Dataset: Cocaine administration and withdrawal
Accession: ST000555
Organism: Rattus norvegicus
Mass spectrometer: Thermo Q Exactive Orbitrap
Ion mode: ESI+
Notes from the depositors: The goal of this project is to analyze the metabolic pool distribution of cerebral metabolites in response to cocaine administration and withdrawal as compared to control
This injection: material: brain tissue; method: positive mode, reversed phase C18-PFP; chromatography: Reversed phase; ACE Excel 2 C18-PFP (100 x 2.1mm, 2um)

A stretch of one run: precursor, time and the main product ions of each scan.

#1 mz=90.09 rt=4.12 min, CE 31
73.23|6 72.10|100
61.79|41 60.25|5

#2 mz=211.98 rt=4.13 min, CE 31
195.08|100 194.22|13
193.09|17 160.12|4
151.19|5 149.06|4
119.15|5

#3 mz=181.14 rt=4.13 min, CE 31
163.06|4 149.05|13
135.12|25 134.14|100
133.19|64 132.31|4

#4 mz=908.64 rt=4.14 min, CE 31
841.83|6 840.68|100
834.68|58 795.18|20
794.55|4 739.45|4
738.55|29 708.34|5
707.21|20 693.64|9
637.04|24 579.15|10
541.28|4 538.08|26

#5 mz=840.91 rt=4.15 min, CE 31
829.54|8 828.80|38
753.53|11 723.21|8
708.32|9 707.22|47
693.64|26 690.20|10
638.04|10 637.06|100
628.02|23 624.29|9
579.18|16 538.05|94

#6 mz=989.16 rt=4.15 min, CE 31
977.27|7 963.01|10
943.19|8 922.20|7
921.16|100 915.27|39
877.26|13 846.40|15
794.97|11 749.42|8
745.41|13 738.54|35
636.91|35 538.08|39

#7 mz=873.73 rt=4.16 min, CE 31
849.11|83 846.16|13
836.35|39 830.79|9
829.85|100 827.57|8
816.58|9 805.83|47
799.88|13 762.33|44
736.03|67 707.30|30
679.52|28 631.66|12

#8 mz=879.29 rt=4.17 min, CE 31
866.48|44 865.75|100
864.10|63 861.78|62
860.82|47 857.99|48
856.97|45 855.90|72
852.95|68 851.57|50
846.10|43 831.72|47
800.31|51 789.59|48

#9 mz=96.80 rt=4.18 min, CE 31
79.17|55 69.11|100
68.32|7 55.07|26

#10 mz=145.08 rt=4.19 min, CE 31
127.00|53 103.11|5
99.14|5 86.11|6
85.08|100

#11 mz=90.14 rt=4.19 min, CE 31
73.12|5 72.06|100
62.13|20 61.52|21

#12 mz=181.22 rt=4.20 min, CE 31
148.96|16 135.13|27
134.12|100 133.07|60

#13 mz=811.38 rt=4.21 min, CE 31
801.82|8 797.08|7
795.53|10 794.77|5
779.29|6 745.68|100
739.35|6 680.97|7
643.47|5 594.42|10
494.81|11

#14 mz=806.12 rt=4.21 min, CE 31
763.62|5 762.28|100
756.26|5 724.61|16
707.23|5 634.61|13
631.37|13 578.04|14

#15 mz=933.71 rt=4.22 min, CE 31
865.26|65 864.58|100
859.12|65 858.37|8
795.20|19 759.72|7
739.67|12 738.96|21
738.31|46 707.24|25
689.71|5 638.12|5
637.12|47 538.07|27

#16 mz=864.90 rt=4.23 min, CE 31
852.82|19 812.58|6
777.38|10 759.43|8
708.27|6 707.24|28
693.64|8 660.44|8
637.07|100 628.61|8
627.91|16 579.21|9
538.53|18 537.89|47

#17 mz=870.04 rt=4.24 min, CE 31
857.10|13 842.99|11
837.03|23 817.21|13
791.59|19 778.76|13
766.90|100 762.46|20
741.24|11 740.23|20
679.58|10 631.83|12
582.41|15 523.45|14

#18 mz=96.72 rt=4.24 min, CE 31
79.28|17 69.13|100
55.19|11

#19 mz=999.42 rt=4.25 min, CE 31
957.04|5 955.51|100
949.66|24 934.51|10
932.55|57 923.71|4
917.89|12 875.90|10
803.38|4 557.89|5

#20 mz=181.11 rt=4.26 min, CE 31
162.06|4 148.95|13
135.12|20 134.14|100
133.10|58 132.24|4

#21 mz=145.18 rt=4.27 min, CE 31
127.05|50 103.08|5
86.08|7 85.10|100

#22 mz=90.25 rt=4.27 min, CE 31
72.98|6 72.10|100
61.99|43 61.37|18

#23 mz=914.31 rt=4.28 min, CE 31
898.36|7 886.08|5
884.68|100 881.17|93
876.66|12 856.38|7
851.89|4 831.57|7
775.12|6

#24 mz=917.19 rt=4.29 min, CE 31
902.95|5 887.57|100
884.01|30 881.15|52
876.59|9 856.37|10
775.23|6

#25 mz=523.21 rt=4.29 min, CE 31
511.67|100 335.27|4
320.41|6 273.53|5
251.51|4

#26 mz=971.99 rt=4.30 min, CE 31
957.01|10 955.32|12
951.90|10 935.82|10
934.32|15 928.62|10
927.88|86 927.07|100
921.94|28 920.71|12
916.79|11 902.91|12
891.03|26 890.06|36

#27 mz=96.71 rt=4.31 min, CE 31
79.07|71 69.06|100
55.20|44

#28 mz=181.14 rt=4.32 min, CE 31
164.14|4 163.11|60
149.05|19 145.13|13
139.08|10 136.13|6
135.12|91 134.14|100
133.17|60 132.25|7
123.11|7 121.15|8
107.19|12 95.10|10

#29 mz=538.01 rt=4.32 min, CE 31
526.38|100 502.75|5
364.52|4 349.84|4
335.26|5 320.47|5
305.86|5 295.63|4
273.51|5 251.77|5
229.54|4 221.00|4

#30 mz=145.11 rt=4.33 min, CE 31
127.06|50 103.13|5
99.09|4 86.13|7
85.09|100

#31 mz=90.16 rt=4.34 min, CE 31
73.17|11 72.03|100
61.90|54 61.01|6

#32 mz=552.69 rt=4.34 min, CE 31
541.05|100 540.39|4
532.01|6 517.43|4
364.53|4 349.74|6
335.13|6 320.50|9
305.78|6 295.54|4
273.59|6 251.66|8
229.71|7 221.23|6

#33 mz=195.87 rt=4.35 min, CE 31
178.08|11 177.19|12
167.07|4 163.98|100
163.16|14 154.08|6
151.04|5

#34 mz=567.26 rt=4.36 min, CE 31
555.71|100 546.79|7
532.05|8 379.07|6
349.70|7 335.11|9
320.50|8 305.94|7
291.17|7 273.51|9
265.08|5 251.54|7
229.56|7 221.09|7

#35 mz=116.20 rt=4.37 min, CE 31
84.08|7 70.08|100

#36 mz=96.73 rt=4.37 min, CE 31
79.06|100 69.23|53
55.07|48

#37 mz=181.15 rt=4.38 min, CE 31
163.08|5 148.98|11
135.10|24 134.15|100
133.17|59 132.27|5

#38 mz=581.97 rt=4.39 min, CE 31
570.38|100 561.38|9
546.85|8 540.63|6
364.41|8 335.20|10
320.39|7 305.76|8
295.46|10 291.25|7
273.60|8 251.64|10
229.49|7 221.04|8

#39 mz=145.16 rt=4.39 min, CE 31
127.07|53 103.13|5
86.11|6 85.12|100

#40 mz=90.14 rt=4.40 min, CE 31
72.02|100 62.17|23
61.51|19 60.66|5

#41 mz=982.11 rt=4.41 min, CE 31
966.42|20 963.38|67
959.53|31 953.48|57
952.33|27 951.33|23
949.59|23 938.43|31
937.64|100 936.69|43
906.77|26 899.10|31
898.00|38 507.16|20

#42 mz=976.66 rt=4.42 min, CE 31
947.68|4 946.55|10
944.30|6 932.72|100
926.80|7 912.34|8
908.79|8 895.32|14
865.01|23 859.06|4
827.55|6 790.83|8
725.34|6 542.29|14

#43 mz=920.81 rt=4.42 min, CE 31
910.69|28 909.73|22
905.52|19 903.81|21
877.58|21 876.43|42
875.03|22 857.09|22
838.56|21 837.40|16
801.17|100 740.21|20
679.53|17 650.49|22

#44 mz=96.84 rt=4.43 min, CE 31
78.96|27 69.10|100
68.13|13 67.09|4
55.17|46

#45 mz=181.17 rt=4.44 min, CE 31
148.98|12 135.12|24
134.14|100 133.18|60
132.27|4

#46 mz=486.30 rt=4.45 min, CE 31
476.31|100 472.22|10
455.32|4 454.29|74
424.27|26 392.28|30
361.63|5 350.92|4
319.28|12

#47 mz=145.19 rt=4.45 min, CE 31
127.02|53 103.08|5
99.07|5 86.14|6
85.12|100

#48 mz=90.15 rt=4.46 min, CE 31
73.22|7 72.07|100
61.91|50 61.05|9

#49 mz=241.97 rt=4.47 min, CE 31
225.07|100

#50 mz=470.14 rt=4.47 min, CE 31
453.21|100

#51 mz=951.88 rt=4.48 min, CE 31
936.95|21 935.96|100
933.42|11 932.58|12
930.04|14 922.16|17
921.14|17 907.77|29
907.05|68 905.93|12
897.82|19 892.15|12
869.79|43 869.05|30

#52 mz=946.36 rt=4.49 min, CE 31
902.40|85 901.73|45
864.39|33 849.50|100
834.61|22 815.38|93
752.42|42 702.52|31
631.38|39 621.26|25
542.28|85 411.24|59
405.25|80 298.25|23

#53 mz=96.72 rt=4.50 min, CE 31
96.98|13 79.20|13
69.13|100 68.21|8
67.19|9 55.21|82

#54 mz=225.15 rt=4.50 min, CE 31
208.14|6 207.09|55
189.09|7 179.19|4
174.14|23 165.11|11
162.22|5 161.12|43
134.20|9 133.14|100
119.18|7

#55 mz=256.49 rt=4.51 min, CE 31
256.17|54 239.14|75
238.27|100 237.45|37
228.97|49 228.09|27
227.07|61 225.04|62
223.90|35 212.23|30
211.11|88 210.10|44
199.00|30 135.16|24

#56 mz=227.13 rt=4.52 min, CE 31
210.16|7 209.12|59
208.09|72 190.03|8
175.13|25 174.18|13
167.08|6 166.08|13
162.15|50 161.18|28
134.17|100 133.13|78
120.17|6 119.11|6

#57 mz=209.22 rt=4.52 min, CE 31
135.13|18 134.16|100
133.25|11

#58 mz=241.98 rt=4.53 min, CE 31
225.12|100

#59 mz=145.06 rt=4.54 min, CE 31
127.04|54 103.18|5
86.10|7 85.10|100

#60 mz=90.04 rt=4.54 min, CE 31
73.14|4 72.04|100
61.99|37

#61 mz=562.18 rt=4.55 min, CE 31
365.75|77 361.71|76
349.63|74 339.62|85
329.65|100 320.44|71
314.82|78 300.31|96
295.56|76 285.43|89
273.67|86 251.60|72
229.60|71 221.13|95

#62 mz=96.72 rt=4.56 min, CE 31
79.21|24 69.10|81
68.03|8 56.04|4
55.16|100

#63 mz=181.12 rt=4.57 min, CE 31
163.06|5 149.10|18
135.11|22 134.14|100
133.17|60 132.30|5

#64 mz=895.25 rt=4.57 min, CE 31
883.18|23 877.35|22
876.39|29 875.08|48
851.31|100 850.42|81
841.50|27 813.48|19
812.81|39 782.65|24
761.90|33 754.04|28
739.91|32 542.51|29

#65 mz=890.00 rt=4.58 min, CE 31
847.05|8 845.85|100
821.91|6 815.74|7
808.05|9 778.16|14
707.23|11 608.75|4
542.32|11

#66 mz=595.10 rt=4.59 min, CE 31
564.49|66 376.93|59
365.83|53 361.70|69
355.00|65 329.03|59
317.69|58 314.96|91
300.18|100 285.41|83
271.02|75 264.96|62
221.17|97 199.22|51

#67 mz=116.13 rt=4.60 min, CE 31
84.00|8 70.08|100

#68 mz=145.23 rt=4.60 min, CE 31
127.05|49 103.20|4
86.11|7 85.11|100

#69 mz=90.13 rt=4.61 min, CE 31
73.14|6 72.03|100
62.05|30 61.40|21

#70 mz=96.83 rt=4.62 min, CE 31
96.97|5 79.04|51
69.15|100 55.06|89
51.16|5

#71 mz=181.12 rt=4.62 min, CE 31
163.07|6 148.98|20
135.11|21 134.14|100
133.16|62 132.28|5

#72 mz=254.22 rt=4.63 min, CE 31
237.14|100

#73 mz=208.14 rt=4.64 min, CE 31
191.08|89 190.19|70
189.09|100 181.18|44
180.10|34 179.13|74
175.99|37 174.97|29
167.17|40 161.13|24
153.13|40 139.09|28
138.16|38 133.10|31

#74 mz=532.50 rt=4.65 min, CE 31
394.42|79 383.89|79
380.99|62 372.75|64
363.19|71 361.70|100
350.75|74 344.02|72
329.64|93 317.66|79
314.72|76 306.45|74
300.25|65 221.10|69

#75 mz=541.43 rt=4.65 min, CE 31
525.70|60 416.25|56
398.65|62 372.53|100
354.64|63 350.86|59
350.14|55 344.13|84
339.71|66 329.16|78
328.47|55 317.66|72
295.67|72 229.73|52

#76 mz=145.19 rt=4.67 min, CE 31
127.05|51 103.19|4
86.09|6 85.13|100

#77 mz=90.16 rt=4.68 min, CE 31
73.16|8 72.06|100
61.96|33 61.22|15

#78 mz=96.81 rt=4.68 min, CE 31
79.13|46 69.19|100
68.28|10 67.18|7
55.09|82

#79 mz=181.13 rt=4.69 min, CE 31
163.06|7 162.03|4
148.98|19 135.12|27
134.17|100 133.16|67
132.13|4

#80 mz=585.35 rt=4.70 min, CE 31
560.87|49 416.52|66
398.71|66 388.06|50
372.53|100 361.99|47
354.76|51 350.81|53
339.58|58 329.57|52
328.67|61 317.74|48
295.62|48 221.10|48

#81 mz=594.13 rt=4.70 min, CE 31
578.48|64 389.79|65
361.57|95 354.87|64
350.49|91 344.11|100
339.79|93 329.60|68
328.70|96 317.64|84
306.57|77 300.09|60
295.61|65 221.12|59

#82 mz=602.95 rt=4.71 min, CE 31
398.69|91 394.26|67
389.79|59 383.68|58
372.33|87 361.70|64
350.89|100 339.81|62
335.23|77 328.66|97
320.49|59 317.71|80
300.09|58 221.08|66

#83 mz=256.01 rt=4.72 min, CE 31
239.15|100

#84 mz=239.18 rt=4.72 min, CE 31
222.19|5 221.09|20
188.12|6 176.17|20
175.15|93 148.16|16
147.13|100 133.13|23

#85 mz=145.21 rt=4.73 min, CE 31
127.04|54 103.13|5
86.17|6 85.12|100

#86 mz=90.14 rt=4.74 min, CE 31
73.12|7 71.99|100
61.94|33 60.92|8

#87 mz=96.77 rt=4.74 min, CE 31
79.01|49 69.15|100
68.19|24 67.04|12
55.04|99

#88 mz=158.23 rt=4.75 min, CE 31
116.17|5 103.13|5
102.09|100

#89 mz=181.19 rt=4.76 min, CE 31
163.11|4 148.99|19
135.17|24 134.14|100
133.15|62 132.30|5

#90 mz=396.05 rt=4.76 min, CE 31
379.20|52 378.19|38
377.14|65 367.19|29
365.04|26 362.99|28
352.51|23 351.11|52
350.12|100 349.23|36
264.55|45 212.00|33
165.97|20 153.14|97

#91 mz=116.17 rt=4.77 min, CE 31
84.09|6 70.10|100
